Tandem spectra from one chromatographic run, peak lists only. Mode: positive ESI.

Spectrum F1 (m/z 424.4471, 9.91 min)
[95.0757; 3 | 100.0827; 3 | 102.0934; 5 | 114.0946; 4 | 144.0634; 3 | 145.1035; 3 | 163.1464; 3 | 170.1632; 3 | 172.1681; 7 | 173.1740; 3 | 186.2019; 3 | 196.2029; 3 | 256.2641; 3 | 267.2704; 5 | 282.3118; 3 | 284.2972; 5 | 284.3301; 3 | 312.3268; 4 | 338.3427; 3 | 338.3770; 23 | 339.3832; 5 | 340.3096; 3 | 352.3547; 10 | 353.0085; 4 | 353.3615; 5 | 354.3680; 4 | 356.3972; 4 | 364.3913; 10 | 370.3659; 6 | 371.3717; 5 | 382.4092; 4 | 394.4149; 3 | 407.3795; 3 | 408.4452; 4 | 422.4377; 5 | 424.4502; 100]

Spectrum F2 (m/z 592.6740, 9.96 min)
[163.1439; 1 | 276.2719; 1 | 284.3294; 1 | 310.3064; 3 | 327.3458; 2 | 340.3884; 1 | 590.5684; 1 | 590.6563; 4 | 592.6728; 100]

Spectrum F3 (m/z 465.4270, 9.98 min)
[95.0868; 2 | 107.0887; 2 | 154.0186; 2 | 175.1518; 2 | 189.1656; 1 | 229.2260; 1 | 267.2675; 1 | 275.2762; 2 | 300.3247; 1 | 311.2974; 2 | 313.2910; 1 | 338.3812; 4 | 382.3588; 2 | 422.3922; 2 | 465.4272; 100]

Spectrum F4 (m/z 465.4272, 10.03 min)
[97.1018; 7 | 98.0558; 6 | 109.1008; 12 | 193.0814; 4 | 219.2202; 4 | 223.0802; 4 | 230.2582; 5 | 245.2178; 5 | 254.2779; 4 | 267.2598; 4 | 282.3146; 6 | 284.2972; 4 | 291.1953; 6 | 300.3266; 5 | 304.3119; 4 | 312.3329; 4 | 336.3622; 6 | 338.3749; 6 | 338.4014; 5 | 340.3932; 5 | 356.3996; 8 | 463.3194; 4 | 465.4248; 100]

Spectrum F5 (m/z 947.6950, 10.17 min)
[161.1334; 3 | 177.0877; 3 | 264.2006; 3 | 287.9969; 3 | 317.2165; 4 | 319.2320; 5 | 333.1792; 3 | 333.2058; 3 | 629.4764; 3 | 651.4009; 5 | 651.4578; 32 | 652.4199; 4 | 652.4587; 6 | 653.4784; 9 | 654.4616; 3 | 723.1302; 3 | 784.4650; 3 | 875.7197; 4 | 945.6890; 5 | 947.6956; 100]

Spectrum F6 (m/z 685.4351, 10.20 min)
[685.4354; 100]

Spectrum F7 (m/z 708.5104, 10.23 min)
[439.2017; 17 | 440.2037; 4 | 495.2653; 100 | 496.2680; 30 | 497.2719; 7 | 551.3261; 92 | 552.3326; 30 | 553.3341; 9 | 607.3914; 71 | 608.3934; 28 | 609.4028; 11 | 663.4531; 38 | 664.4528; 25 | 665.4550; 6]

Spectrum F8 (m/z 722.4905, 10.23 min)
[439.2019; 11 | 495.2641; 53 | 496.2680; 15 | 551.3273; 48 | 552.3330; 18 | 607.3906; 34 | 608.3930; 14 | 663.4556; 15 | 664.4573; 8 | 685.4346; 100 | 686.4411; 5]

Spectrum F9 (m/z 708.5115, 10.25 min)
[439.2017; 13 | 495.2648; 87 | 496.2673; 27 | 497.2735; 4 | 551.3274; 100 | 552.3298; 35 | 553.3352; 7 | 607.3900; 81 | 608.3947; 34 | 609.3951; 6 | 663.4519; 50 | 664.4559; 23 | 665.4581; 5]

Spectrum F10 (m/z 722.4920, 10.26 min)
[439.2033; 8 | 495.2650; 44 | 496.2704; 14 | 551.3264; 44 | 552.3313; 14 | 607.3912; 31 | 608.3942; 13 | 663.4537; 17 | 664.4586; 8 | 685.4346; 100 | 686.4398; 5]

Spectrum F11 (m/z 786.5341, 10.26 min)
[123.0919; 9 | 124.0878; 100 | 125.0846; 22 | 495.2652; 21 | 496.2647; 7 | 551.3281; 28 | 552.3334; 7 | 607.3879; 26 | 608.3948; 10 | 663.4518; 9 | 664.4618; 7]

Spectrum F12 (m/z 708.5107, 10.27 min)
[439.2021; 15 | 495.2647; 87 | 496.2681; 27 | 497.2704; 4 | 551.3275; 100 | 552.3310; 34 | 553.3328; 6 | 607.3903; 81 | 608.3952; 32 | 609.3961; 7 | 663.4529; 49 | 664.4567; 23 | 665.4605; 5]

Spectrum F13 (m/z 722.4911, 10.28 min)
[439.2052; 6 | 495.2647; 31 | 496.2683; 8 | 551.3279; 29 | 552.3297; 10 | 607.3908; 18 | 608.3938; 8 | 663.4549; 9 | 685.4357; 100 | 686.4395; 5]

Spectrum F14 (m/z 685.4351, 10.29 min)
[685.4345; 100]

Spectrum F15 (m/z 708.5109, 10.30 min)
[439.2025; 18 | 440.2078; 6 | 495.2649; 97 | 496.2684; 27 | 497.2710; 4 | 551.3279; 100 | 552.3307; 34 | 553.3356; 9 | 607.3891; 85 | 608.3922; 36 | 609.3970; 8 | 663.4540; 54 | 664.4549; 22 | 665.4595; 5]

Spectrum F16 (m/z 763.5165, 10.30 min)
[101.0725; 100 | 102.0736; 9 | 102.1293; 58 | 103.1335; 8 | 164.0089; 15 | 439.2282; 4 | 495.2652; 5 | 599.5078; 8]

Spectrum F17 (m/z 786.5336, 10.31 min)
[123.0955; 11 | 124.0881; 100 | 125.0862; 18 | 495.2585; 9 | 496.2584; 5 | 551.3278; 18 | 552.3349; 10 | 607.3894; 13 | 608.3937; 8 | 663.4505; 9 | 720.6473; 13 | 721.6597; 6]

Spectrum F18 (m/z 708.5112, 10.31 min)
[439.2027; 21 | 440.2050; 5 | 495.2651; 100 | 496.2681; 33 | 497.2708; 5 | 551.3273; 96 | 552.3307; 35 | 553.3344; 5 | 607.3902; 72 | 608.3942; 27 | 609.3983; 6 | 663.4526; 37 | 664.4570; 17 | 665.4616; 5]

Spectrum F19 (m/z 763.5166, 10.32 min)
[101.0731; 100 | 102.1307; 47 | 120.9651; 8 | 135.1183; 7 | 146.0047; 4 | 153.1332; 4 | 164.0111; 22 | 552.3299; 5 | 599.5164; 4 | 600.4918; 5 | 621.4944; 5 | 622.4865; 10 | 719.4713; 5 | 763.5112; 4]

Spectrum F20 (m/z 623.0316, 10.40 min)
[123.9980; 5 | 145.0224; 5 | 190.9791; 6 | 268.9420; 6 | 269.9287; 8 | 287.9523; 13 | 288.9309; 7 | 289.9401; 7 | 289.9670; 7 | 292.9337; 7 | 300.2934; 8 | 300.3258; 32 | 301.3300; 9 | 311.9453; 6 | 331.9550; 12 | 333.9535; 10 | 351.9557; 10 | 352.9408; 5 | 393.9660; 22 | 411.9826; 7 | 413.9764; 30 | 414.9658; 6 | 415.9716; 17 | 455.9887; 20 | 457.9847; 9 | 475.9927; 13 | 477.9920; 37 | 478.9877; 7 | 540.0042; 100 | 541.0041; 12 | 558.0188; 35 | 602.0115; 5 | 620.6499; 7 | 620.7026; 22 | 621.4240; 6 | 623.0305; 87]

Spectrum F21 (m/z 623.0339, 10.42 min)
[125.9919; 6 | 274.9254; 4 | 287.9537; 7 | 289.9423; 8 | 290.9324; 4 | 291.9515; 5 | 292.9284; 4 | 300.2919; 6 | 300.3250; 11 | 301.3316; 14 | 309.9521; 6 | 312.0050; 4 | 312.9244; 5 | 331.9554; 8 | 333.9515; 5 | 349.9645; 6 | 353.9556; 6 | 371.9641; 6 | 373.9642; 9 | 391.9779; 5 | 393.9724; 19 | 394.9664; 8 | 413.9749; 9 | 415.9721; 14 | 416.9652; 6 | 455.9888; 28 | 456.9885; 6 | 457.9794; 5 | 475.9922; 21 | 477.9887; 42 | 478.9997; 5 | 540.0074; 95 | 541.0143; 11 | 558.0164; 27 | 620.7036; 23 | 623.0323; 100]

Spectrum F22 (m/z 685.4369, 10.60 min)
[95.0871; 4 | 135.1132; 5 | 179.0335; 5 | 191.0389; 5 | 225.1431; 4 | 282.2794; 7 | 416.1432; 5 | 503.3242; 6 | 615.4933; 34 | 616.4896; 18 | 643.4992; 4 | 683.6066; 5 | 685.4356; 100]

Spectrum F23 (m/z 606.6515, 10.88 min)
[100.0725; 6 | 115.0781; 7 | 267.2646; 12 | 268.2851; 5 | 325.3183; 6 | 328.3560; 6 | 340.3896; 6 | 409.0864; 7 | 437.1797; 5 | 464.5095; 5 | 531.4727; 5 | 563.4324; 8 | 564.3036; 5 | 588.6345; 5 | 604.6166; 5 | 606.6539; 100]

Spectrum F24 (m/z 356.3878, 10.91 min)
[269.3103; 4 | 300.3250; 10 | 310.3457; 15 | 354.4091; 100 | 356.3870; 8]

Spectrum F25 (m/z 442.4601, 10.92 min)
[120.9923; 8 | 142.1105; 6 | 222.9771; 7 | 254.2893; 8 | 282.3163; 29 | 283.3170; 10 | 298.3050; 6 | 300.3253; 25 | 301.3274; 13 | 328.3552; 14 | 329.3597; 9 | 336.3649; 13 | 338.3765; 62 | 339.3867; 27 | 340.3932; 100 | 341.3962; 15 | 342.3609; 5 | 352.4016; 7 | 354.3731; 11 | 356.3863; 57 | 394.4427; 9 | 424.4483; 12 | 425.4447; 8 | 439.4723; 7 | 440.4436; 15]

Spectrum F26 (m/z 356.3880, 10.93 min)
[268.2992; 11 | 282.3155; 12 | 300.3266; 58 | 301.3320; 8 | 310.3458; 28 | 311.3457; 4 | 312.3583; 5 | 354.4079; 100]

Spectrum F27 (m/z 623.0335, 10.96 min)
[180.9726; 5 | 208.9701; 5 | 269.9353; 8 | 284.3318; 13 | 289.9462; 8 | 290.9278; 8 | 291.9332; 8 | 300.3280; 31 | 301.3247; 7 | 311.9425; 7 | 312.0097; 5 | 329.9455; 5 | 331.9563; 6 | 339.3410; 5 | 351.9576; 8 | 353.9509; 12 | 368.4253; 5 | 393.9691; 20 | 413.9762; 21 | 415.9724; 11 | 416.0044; 5 | 416.9522; 7 | 443.0498; 5 | 455.9911; 19 | 475.9897; 19 | 476.9922; 6 | 477.9878; 45 | 478.9892; 5 | 540.0051; 96 | 541.0103; 16 | 558.0176; 19 | 558.9998; 5 | 620.6185; 5 | 620.7005; 16 | 621.4102; 10 | 623.0305; 100]

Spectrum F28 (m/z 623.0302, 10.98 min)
[125.9915; 12 | 168.9729; 6 | 247.9355; 9 | 249.9682; 7 | 269.9359; 8 | 289.9395; 13 | 290.9240; 7 | 291.9308; 7 | 300.3250; 48 | 301.3286; 9 | 309.9462; 10 | 311.9525; 9 | 331.9490; 13 | 333.9629; 6 | 351.9707; 8 | 391.9758; 8 | 393.9662; 19 | 395.9707; 11 | 396.9557; 6 | 411.9805; 6 | 413.9715; 17 | 414.9583; 6 | 415.9663; 19 | 432.9630; 6 | 455.9975; 12 | 457.9842; 9 | 476.0093; 19 | 477.9884; 44 | 494.0129; 7 | 539.9353; 6 | 540.0120; 95 | 541.0105; 16 | 558.0165; 39 | 619.7010; 6 | 620.7125; 14 | 623.0310; 100]

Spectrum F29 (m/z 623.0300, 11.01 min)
[168.0016; 11 | 204.9731; 12 | 212.9167; 8 | 247.9307; 6 | 265.9440; 7 | 268.0123; 5 | 287.9071; 6 | 287.9496; 11 | 289.9404; 10 | 290.9290; 12 | 291.9401; 7 | 300.3229; 42 | 301.3344; 8 | 329.9499; 6 | 331.9502; 13 | 351.9666; 11 | 353.9561; 14 | 355.2798; 6 | 373.9547; 6 | 393.9725; 17 | 413.9788; 34 | 414.9631; 7 | 415.9717; 23 | 416.9540; 10 | 455.9961; 8 | 457.9818; 8 | 476.0043; 12 | 477.9101; 6 | 477.9874; 40 | 478.9858; 7 | 540.0060; 100 | 541.0057; 11 | 558.0048; 11 | 620.7047; 31 | 621.4077; 9 | 623.0312; 77]

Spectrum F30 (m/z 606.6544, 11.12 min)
[109.1039; 7 | 139.1470; 7 | 180.1775; 5 | 181.0886; 5 | 212.2025; 5 | 271.3203; 5 | 282.3062; 5 | 285.3433; 5 | 296.3321; 6 | 300.3349; 6 | 323.1864; 5 | 323.3340; 9 | 324.3323; 6 | 324.3746; 6 | 325.1646; 7 | 327.3279; 5 | 352.3527; 6 | 604.6323; 9 | 606.6536; 100]

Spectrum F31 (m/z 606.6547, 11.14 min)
[111.1192; 9 | 159.0855; 6 | 203.1875; 7 | 221.1930; 6 | 235.2461; 6 | 267.2552; 5 | 270.3125; 5 | 284.2992; 14 | 296.3321; 8 | 326.3574; 6 | 328.3401; 5 | 341.3971; 5 | 352.3949; 9 | 354.3766; 11 | 591.6207; 6 | 604.4647; 6 | 606.6524; 100]

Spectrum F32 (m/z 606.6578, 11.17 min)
[267.2413; 6 | 267.2662; 6 | 268.2287; 5 | 282.2776; 6 | 282.3076; 6 | 284.2875; 4 | 323.3285; 6 | 327.3432; 5 | 329.3730; 5 | 347.2087; 5 | 352.3599; 4 | 372.3746; 4 | 546.4356; 5 | 603.4651; 7 | 604.6426; 4 | 604.6985; 5 | 606.6563; 100]

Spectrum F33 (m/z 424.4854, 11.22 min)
[123.0437; 5 | 137.0509; 4 | 156.1721; 4 | 191.0608; 4 | 215.1421; 4 | 228.2761; 4 | 253.1587; 6 | 254.2905; 9 | 256.3002; 13 | 282.3195; 5 | 283.3266; 6 | 284.3326; 7 | 297.3369; 6 | 298.3118; 4 | 300.3312; 10 | 301.3195; 5 | 317.3214; 4 | 338.3724; 6 | 349.2057; 5 | 422.4379; 8 | 424.4849; 100]

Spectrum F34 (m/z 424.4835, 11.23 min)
[100.0830; 5 | 100.1139; 5 | 156.1746; 4 | 172.2095; 5 | 176.9866; 4 | 247.0683; 4 | 282.3140; 4 | 284.3273; 11 | 300.3265; 5 | 424.4879; 100]

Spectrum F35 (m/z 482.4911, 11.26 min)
[111.1175; 5 | 168.1780; 5 | 191.0265; 5 | 217.0311; 5 | 227.2021; 6 | 228.2276; 5 | 282.3021; 11 | 284.3573; 5 | 298.3160; 5 | 300.3274; 19 | 301.3320; 8 | 321.1467; 6 | 336.3622; 9 | 352.3526; 25 | 353.3797; 5 | 354.3725; 7 | 356.3828; 22 | 357.3968; 10 | 367.4166; 6 | 370.3852; 10 | 480.5450; 100]

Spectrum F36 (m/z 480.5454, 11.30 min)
[173.0917; 5 | 201.2435; 5 | 209.0789; 6 | 257.2887; 4 | 268.2734; 5 | 270.2797; 5 | 282.3202; 7 | 285.3404; 5 | 286.2944; 5 | 300.3241; 6 | 310.3508; 7 | 336.3654; 6 | 338.3361; 7 | 352.3570; 5 | 354.3712; 5 | 356.2497; 6 | 356.3871; 43 | 357.3850; 10 | 450.5314; 5 | 463.1881; 5 | 478.2202; 5 | 480.5479; 100]

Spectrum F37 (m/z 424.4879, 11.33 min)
[111.1152; 5 | 172.2086; 5 | 256.2919; 11 | 270.3195; 5 | 272.3009; 10 | 273.1122; 4 | 273.2916; 6 | 282.3132; 17 | 285.3397; 5 | 300.3250; 4 | 338.3684; 9 | 355.9817; 4 | 405.2308; 5 | 408.4001; 4 | 422.4595; 8 | 424.4850; 100]

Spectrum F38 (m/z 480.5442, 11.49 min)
[203.1028; 4 | 228.2335; 5 | 228.2724; 5 | 239.0208; 4 | 256.2467; 4 | 256.3082; 4 | 282.3106; 8 | 284.2851; 5 | 284.3362; 4 | 300.3223; 5 | 309.1258; 5 | 323.3190; 8 | 324.3686; 5 | 328.3503; 6 | 341.4022; 5 | 356.3859; 21 | 357.3934; 10 | 393.2961; 4 | 478.5257; 4 | 480.5482; 100]

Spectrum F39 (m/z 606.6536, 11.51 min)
[181.1947; 5 | 207.2136; 5 | 236.1389; 6 | 253.2466; 5 | 284.3309; 5 | 285.3266; 5 | 293.1769; 6 | 296.3334; 9 | 323.3278; 10 | 326.3881; 5 | 340.3849; 5 | 352.3727; 7 | 367.3776; 5 | 370.3657; 5 | 560.4330; 5 | 590.6490; 5 | 604.5847; 5 | 604.6746; 6 | 606.6544; 100]

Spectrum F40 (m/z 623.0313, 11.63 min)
[168.0011; 10 | 206.9744; 7 | 230.9278; 10 | 248.9765; 9 | 252.9327; 10 | 267.9497; 7 | 282.2703; 8 | 289.9494; 7 | 291.9367; 8 | 300.3259; 86 | 301.3307; 15 | 310.9966; 9 | 351.9506; 7 | 352.9474; 10 | 356.3938; 16 | 369.9629; 7 | 373.9536; 16 | 384.4280; 8 | 391.9713; 10 | 393.9628; 21 | 411.9745; 9 | 413.9721; 9 | 415.9710; 14 | 416.9652; 7 | 455.9856; 18 | 457.9926; 10 | 475.9888; 34 | 477.0000; 8 | 477.9713; 30 | 478.9869; 13 | 540.0071; 73 | 541.0162; 32 | 542.0110; 8 | 558.0182; 26 | 620.7095; 20 | 623.0316; 100]

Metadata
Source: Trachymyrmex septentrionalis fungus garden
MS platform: maXis
Material: fungus garden
Method: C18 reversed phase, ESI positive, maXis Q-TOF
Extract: dichloromethane:methanol 2:1
Title: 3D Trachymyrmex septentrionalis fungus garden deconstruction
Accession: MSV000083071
